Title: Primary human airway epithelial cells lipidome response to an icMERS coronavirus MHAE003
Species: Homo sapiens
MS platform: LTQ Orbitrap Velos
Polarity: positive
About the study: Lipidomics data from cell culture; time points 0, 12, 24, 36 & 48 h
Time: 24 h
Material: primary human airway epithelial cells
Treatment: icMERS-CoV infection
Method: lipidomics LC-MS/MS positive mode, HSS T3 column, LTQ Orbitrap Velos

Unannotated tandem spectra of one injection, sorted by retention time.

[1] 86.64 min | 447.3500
431.234 100
289.207 73
141.090 43
307.331 20
429.475 18
99.122 11
430.321 8
387.299 6
389.344 6
405.307 5
235.221 4

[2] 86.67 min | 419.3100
360.838 100
149.023 23

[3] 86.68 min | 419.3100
275.213 100
127.151 52
293.338 25
149.110 19
359.309 13
402.404 9
275.824 7

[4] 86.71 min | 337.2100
179.144 100
253.215 85
239.180 67
249.243 65
293.344 53
294.713 51
152.142 42
224.142 39
235.281 33
208.050 28
250.165 27
169.074 26
257.259 23
268.195 22

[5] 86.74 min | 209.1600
191.189 100
149.143 89
167.069 46
152.199 26

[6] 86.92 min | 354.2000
103.128 100
175.229 50
118.159 32
336.666 13

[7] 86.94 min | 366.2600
154.120 100
268.302 39
348.220 20
356.076 19
297.224 16
346.684 16
244.144 15
322.787 14
322.769 14
348.316 13

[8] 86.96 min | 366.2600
348.377 100
349.371 69
306.280 33
154.166 22
338.409 19
321.349 18
308.287 16
320.366 11
307.151 10
279.334 10
323.702 10
309.157 10
322.331 9
282.131 8

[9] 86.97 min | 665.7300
665.735 100
352.393 80
646.721 23
353.396 23
647.725 16
356.388 9
338.377 4

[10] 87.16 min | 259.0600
185.145 100
162.187 99
229.267 57
198.141 32
240.291 16
203.246 15
129.113 12
213.229 11
95.129 9
169.834 7
173.846 6
148.839 5
205.249 4

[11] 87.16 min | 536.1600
299.061 100
476.869 98
281.050 54
415.035 53
417.856 44
149.044 42
320.919 17
359.027 15
344.975 15
167.055 14
451.861 13
223.063 11
221.083 10
503.106 9

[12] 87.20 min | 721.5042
703.877 100
595.607 65
704.852 55
184.068 43
636.392 41
661.735 33
677.717 31
663.042 30
597.765 28
703.107 26
663.987 18
637.552 18
578.572 17
464.722 16

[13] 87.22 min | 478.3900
419.852 100
322.914 30
360.838 28
418.855 25
304.904 16
102.127 5
359.843 5

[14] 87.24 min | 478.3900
460.562 100
461.483 63
420.375 44
393.232 36
394.236 26
442.543 22
418.298 20
419.232 20
421.402 16
361.160 14
433.812 12
469.686 11
436.427 9
123.128 9

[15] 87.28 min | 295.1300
277.299 100
140.182 27
178.230 18
138.052 15
239.247 15
155.146 7
249.295 6
99.001 5
165.199 4

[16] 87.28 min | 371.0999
195.035 100
285.009 41
352.392 33
116.968 20
355.069 17
353.397 12
268.949 8
310.995 7
104.992 4

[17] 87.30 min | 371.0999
355.167 100
353.415 10
355.846 7
259.180 5
329.086 4

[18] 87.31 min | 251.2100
139.155 100
140.156 27
195.192 25
192.203 25
152.182 21
108.018 15
210.203 13
141.109 13
119.163 13
126.090 12
163.169 9
196.118 7
189.960 6
176.003 6

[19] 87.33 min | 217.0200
157.186 100
158.036 55
175.873 47
155.173 32
156.146 21
59.080 16
189.221 13
198.220 13
129.093 7
161.021 6
141.119 4

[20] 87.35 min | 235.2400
193.118 100
217.276 80
153.173 53
218.228 39
179.149 19
136.174 16
192.148 16
176.210 9
112.124 8
194.011 8
119.156 7

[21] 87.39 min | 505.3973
487.468 100
445.386 28
488.445 27
447.392 19
497.076 16
420.500 16
469.505 13
463.466 13
444.760 11
446.330 10
387.204 10
283.106 8
359.354 8
253.250 7

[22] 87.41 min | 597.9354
580.724 100
581.587 83
537.889 71
579.718 51
513.297 44
539.705 32
538.647 26
540.722 23
562.683 19
541.634 14
536.859 14
469.666 14
482.348 13
561.937 13

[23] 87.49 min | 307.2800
250.316 100
235.291 92
138.177 32
289.357 24
290.333 17
251.146 8
247.311 6

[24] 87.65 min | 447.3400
431.236 100
289.178 65
141.158 46
307.288 20
429.503 16
430.371 9
235.292 6
432.064 4
389.331 4

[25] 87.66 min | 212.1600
152.135 100
126.097 61
170.119 60
166.210 15
124.143 15
179.217 12
136.121 11
116.152 8
176.074 6
167.174 5
151.150 5
183.939 4

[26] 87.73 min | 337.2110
277.175 100
320.379 69
279.225 42
293.099 37
309.283 35
179.174 30
280.329 30
301.351 23
252.128 23
253.268 15
278.304 13
281.179 11
302.270 11
251.276 10

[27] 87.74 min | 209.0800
191.161 100
149.093 85
167.162 47
192.149 10
163.175 7

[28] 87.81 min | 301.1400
283.276 100
244.243 40
245.081 21
259.012 21
231.009 14
273.262 12
201.904 12
213.006 10
284.220 10
179.121 8
247.268 7
260.975 6
153.153 6
256.247 4

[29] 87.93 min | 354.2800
103.112 100
175.201 59
118.127 35
337.395 30
267.119 5

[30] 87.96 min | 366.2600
154.120 100
268.300 33
348.292 29
348.122 25
246.063 20
356.788 19
348.206 19
162.127 19
123.044 18
216.277 17
229.004 16

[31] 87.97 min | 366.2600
348.398 100
308.323 22
309.284 16
281.143 15
323.325 15
282.117 12
310.690 10
294.365 10
307.321 9
211.046 7
254.987 7
314.000 6
266.292 5
193.197 5

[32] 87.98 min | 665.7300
665.735 100
352.393 78
646.720 23
353.396 23
647.725 15
356.388 10
338.378 4

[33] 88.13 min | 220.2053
160.166 100
202.253 89
203.170 70
164.172 48
178.156 46
163.185 34
179.095 28
139.173 20
124.072 19
174.181 18
143.959 15
149.149 14
150.160 14
204.046 14

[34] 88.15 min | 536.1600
476.869 100
299.061 94
415.035 55
281.050 55
417.856 40
149.044 34
359.028 14
320.918 14
167.055 14
503.106 12
451.861 11
344.975 10
476.757 9
221.084 8

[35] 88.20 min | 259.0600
162.130 100
185.192 82
241.248 77
199.193 61
198.235 50
242.199 46
229.190 41
240.246 40
200.246 37
217.189 25
231.293 24
129.172 19
203.261 19
201.187 16

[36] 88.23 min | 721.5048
703.863 100
704.699 61
184.190 55
702.863 45
636.369 40
595.590 36
661.974 35
597.686 29
580.870 24
663.781 19
663.102 15
637.085 15
552.566 14
635.241 13

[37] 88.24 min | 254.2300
138.157 100
178.210 53
194.205 42
152.100 29
212.236 19
140.104 17
195.118 16
254.230 14
211.208 13
169.103 8
198.088 8
141.161 6
142.088 6
238.095 4

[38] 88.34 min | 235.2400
118.142 100
193.162 16
217.259 16
153.164 8
175.151 7
136.131 5
218.263 5

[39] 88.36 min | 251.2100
154.147 100
233.254 34
194.224 22
234.241 21
179.208 19
124.137 18
193.158 15
191.215 14
153.183 12
139.182 10
154.830 7
209.075 7
180.203 7

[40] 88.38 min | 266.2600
209.219 100
166.215 72
194.237 70
248.260 30
154.175 26
152.197 22
140.184 16
151.164 15
249.193 12
206.190 11
224.263 7
141.116 7
153.153 6
207.220 5

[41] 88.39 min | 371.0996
195.036 100
285.009 33
352.392 31
355.068 19
116.968 13
353.394 7
310.996 7
268.949 7
329.005 4

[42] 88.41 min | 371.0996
355.152 100
355.760 6

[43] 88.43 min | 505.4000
487.558 100
488.496 35
447.530 26
445.345 25
420.128 20
421.186 19
496.958 19
461.299 17
343.126 12
423.500 7
448.768 6
295.202 6
409.478 6
253.187 6

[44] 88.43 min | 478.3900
419.851 100
322.914 32
360.838 29
418.855 19
304.903 15
102.128 5

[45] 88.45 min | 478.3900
460.329 100
461.343 65
419.432 27
393.325 25
420.372 12
443.494 11
394.164 11
421.363 10
357.404 9
434.417 8
436.705 8
462.178 8
295.337 7
450.457 7

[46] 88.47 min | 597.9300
538.288 100
579.650 74
580.604 73
581.690 72
513.352 28
537.439 27
540.586 27
539.432 26
554.661 14
496.532 14
436.402 12
512.358 12
525.390 12
562.761 11

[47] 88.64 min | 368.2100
132.173 100
350.368 10

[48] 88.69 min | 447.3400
431.267 100
289.216 69
141.132 44
429.470 24
307.325 19
430.400 10
99.103 10
235.287 7
387.330 6
389.318 5
432.113 5
343.156 4

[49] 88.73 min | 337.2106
319.365 100
179.191 17
301.266 14
265.234 14
279.311 12
294.346 11
123.137 8
108.977 6
183.125 5
214.264 5
263.242 5
293.276 5
304.362 5
237.183 5

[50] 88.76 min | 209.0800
191.049 100
149.078 86
167.128 39
152.132 38
167.908 5

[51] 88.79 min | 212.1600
155.200 100
195.202 43
152.184 42
170.097 26
142.144 10
167.173 9
141.174 7
134.957 6
189.144 5

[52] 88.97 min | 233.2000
216.246 100
176.217 91
173.223 82
215.265 70
177.146 29
218.858 15
216.932 14
218.223 12
135.863 12
139.046 9
231.122 8
131.023 7
122.983 6

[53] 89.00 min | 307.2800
235.294 100
138.036 37
247.237 14
235.912 13
153.180 11
249.289 10
251.308 8
192.094 6
207.252 4
138.971 4
261.208 4

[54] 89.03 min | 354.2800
103.075 100
118.122 25
163.132 5
119.070 4

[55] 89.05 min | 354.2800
103.142 100
175.119 64
337.370 36
267.194 6
175.832 6

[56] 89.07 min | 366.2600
154.120 100
268.296 24
281.114 24
95.084 19
189.943 18
136.126 15
109.111 14

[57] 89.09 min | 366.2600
324.302 100
309.239 98
282.275 85
303.227 82
305.874 73
281.255 72
338.667 59
247.283 52
248.204 42
212.136 41
179.202 39
235.280 34
323.288 33
182.234 32

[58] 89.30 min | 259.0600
162.159 100
185.232 63
229.206 56
217.140 30
200.226 22
202.240 15
230.190 12
203.253 11
171.102 8
129.124 7
210.924 6
137.157 5
132.846 5
118.053 4

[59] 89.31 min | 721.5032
184.073 100
185.076 9
469.192 5

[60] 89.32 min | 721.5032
703.971 100
702.980 69
595.430 65
184.077 51
704.810 48
636.326 38
661.823 31
637.247 23
663.751 23
662.800 19
677.663 19
580.779 18
623.785 18
597.760 17

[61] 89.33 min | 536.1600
299.061 100
476.869 61
281.050 53
415.035 49
149.044 42
417.856 30
167.055 16
359.027 15
344.975 14
320.919 11
223.063 11
221.083 8
451.861 8
476.758 7

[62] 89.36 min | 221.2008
138.152 100
124.057 45
203.232 43
161.198 21
139.158 18
136.133 17
204.155 16
163.087 13
165.190 9
177.182 8
124.896 5

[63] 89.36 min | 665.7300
665.735 100
352.392 77
646.720 23
353.396 22
647.725 16
356.387 10
338.377 3

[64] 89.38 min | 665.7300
609.613 100
647.955 63
647.004 43
648.877 22
608.638 20
630.866 13
553.478 13
607.857 8
606.941 7

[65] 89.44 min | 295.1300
238.299 100
277.331 64
196.223 25
138.180 10
239.302 8
253.254 6
141.062 6
237.277 6

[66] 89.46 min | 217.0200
199.225 100
158.132 96
176.106 46
156.187 23
189.129 20
159.010 20
121.103 13
100.122 7
182.084 5
172.172 4
128.830 4

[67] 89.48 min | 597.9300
538.180 100
580.539 99
579.705 96
581.679 68
537.526 54
513.250 40
539.304 26
561.785 26
553.691 24
466.474 23
562.624 23
540.363 21
525.484 19
568.674 19

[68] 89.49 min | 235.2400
118.158 100
178.213 27
138.169 23
193.122 17
175.201 7

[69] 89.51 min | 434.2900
417.471 100
376.273 94
335.324 52
323.004 43
374.378 42
349.211 36
325.046 32
320.807 26
276.257 26
178.150 23
375.353 23
289.253 21
389.328 19
322.185 19

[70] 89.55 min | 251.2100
233.267 100
194.245 73
234.285 59
179.213 54
191.247 44
139.149 33
209.178 18
215.246 13
175.214 13
138.172 11
205.218 8
208.265 8
134.164 7
151.118 5

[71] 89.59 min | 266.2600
180.217 100
209.226 77
167.202 64
194.248 53
248.262 18
140.183 14
169.200 10
181.183 8
249.244 7
195.199 6
113.091 6
207.259 5
127.150 5
206.204 5

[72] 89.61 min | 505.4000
487.559 100
497.130 42
447.342 35
420.234 27
488.523 25
445.455 25
421.211 18
343.295 15
459.528 12
489.379 11
463.460 11
281.256 10
417.500 9
455.523 9

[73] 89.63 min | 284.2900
266.303 100
267.248 67
224.282 57
226.165 31
202.124 16
225.265 13
240.137 11
223.200 10
200.166 10
252.198 8
249.200 8
170.200 6
165.157 5
169.207 5

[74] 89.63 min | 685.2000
553.609 100
359.028 30
430.087 26
360.027 24
356.069 21
355.068 20
132.138 20
552.606 19
429.088 15
221.084 13
341.017 11
225.042 11
342.017 10
239.094 9

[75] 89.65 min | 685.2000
553.854 100
430.268 50
429.316 31
552.886 18
667.792 16
554.864 14
666.892 10
355.214 7
356.286 7
341.170 5
600.433 5
342.255 4
627.719 4

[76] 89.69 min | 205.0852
149.155 100
164.119 20
134.876 19
161.138 10
95.125 5
149.856 5

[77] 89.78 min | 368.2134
351.338 100
308.381 76
310.331 35
326.373 34
333.318 29
283.284 26
340.408 22
114.881 18
324.302 17
306.336 16
332.406 14
287.217 13
268.333 13
337.362 13

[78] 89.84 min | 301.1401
241.248 100
245.279 83
259.324 52
225.210 30
242.151 29
203.233 26
53.994 26
185.071 26
199.252 24
257.217 18
237.249 17
191.235 16
179.105 15
170.963 14

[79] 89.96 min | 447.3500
431.239 100
289.199 71
141.142 53
307.219 26
99.103 10
430.374 7
343.122 7
149.041 6
235.201 6
403.319 5
288.067 5
387.342 4

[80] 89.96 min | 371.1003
195.036 100
285.009 36
352.393 36
116.968 19
355.069 17
268.949 9
353.395 9
310.996 6

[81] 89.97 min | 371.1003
355.238 100
259.294 5

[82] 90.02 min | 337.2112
295.286 100
279.300 82
221.203 67
293.329 64
179.193 63
263.063 48
252.169 43
236.810 43
255.258 26
233.196 23
207.246 22
275.017 21
292.282 19
224.107 19

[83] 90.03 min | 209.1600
191.193 100
149.074 61
167.074 39
149.805 8
